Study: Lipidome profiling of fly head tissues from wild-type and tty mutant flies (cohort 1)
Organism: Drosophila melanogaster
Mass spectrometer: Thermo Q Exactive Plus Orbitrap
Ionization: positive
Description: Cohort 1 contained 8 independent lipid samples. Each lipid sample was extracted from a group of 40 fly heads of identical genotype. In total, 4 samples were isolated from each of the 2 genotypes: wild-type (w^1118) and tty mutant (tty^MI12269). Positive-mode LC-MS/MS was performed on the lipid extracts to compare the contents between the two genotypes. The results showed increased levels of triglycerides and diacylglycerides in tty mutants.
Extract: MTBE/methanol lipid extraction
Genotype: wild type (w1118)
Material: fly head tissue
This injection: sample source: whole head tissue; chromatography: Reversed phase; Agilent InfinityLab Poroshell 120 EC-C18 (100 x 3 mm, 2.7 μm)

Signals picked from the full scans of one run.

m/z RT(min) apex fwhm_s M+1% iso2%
476.192 6.45 7.5e5 15 29 5
459.165 6.50 7.5e5 14 26 -
425.157 6.55 8.7e5 15 25 -
478.383 6.59 1.5e6 12 16 2
463.364 6.61 3.2e6 12 27 -
393.286 6.61 7.4e6 12 - -
477.380 6.61 4.9e6 12 - -
387.180 6.64 1.5e7 13 24 3
404.206 6.64 1.4e7 13 24 3
432.238 6.64 3.5e6 13 25 4
376.259 6.64 2.6e6 12 22 -
474.285 6.64 2.3e6 13 29 4
394.289 6.64 1.7e6 12 - -
488.300 6.64 8.7e5 13 32 6
425.136 6.64 6.1e5 11 24 12
409.162 6.65 1.6e6 12 25 3
319.186 6.72 9.2e5 12 18 -
302.160 6.73 6.5e5 11 - -
332.149 7.36 5.9e5 60 20 -
315.123 7.37 7.5e5 62 20 -
458.181 7.41 2.7e6 12 27 4
463.136 7.43 6.8e5 12 28 4
304.300 7.45 5.5e5 17 - -
392.254 7.56 1.0e6 13 23 2
493.375 7.56 9.4e5 13 29 5
479.359 7.56 5.8e5 13 27 4
387.193 7.71 5.1e6 13 21 2
409.175 7.71 8.8e5 11 20 -
404.220 7.71 6.8e5 12 22 -
432.251 7.71 6.6e5 13 23 3
488.314 7.71 6.4e5 12 28 4
474.298 7.71 5.9e5 13 26 -
616.177 7.86 1.0e6 17 - -
316.321 7.92 1.2e6 28 21 -
313.321 7.98 2.1e6 12 20 -
432.885 8.02 2.1e6 23 - -
434.882 8.02 9.1e5 24 - -
447.915 8.02 7.8e5 24 - -
430.888 8.10 2.8e6 23 - -
449.912 8.10 6.5e5 23 11 -
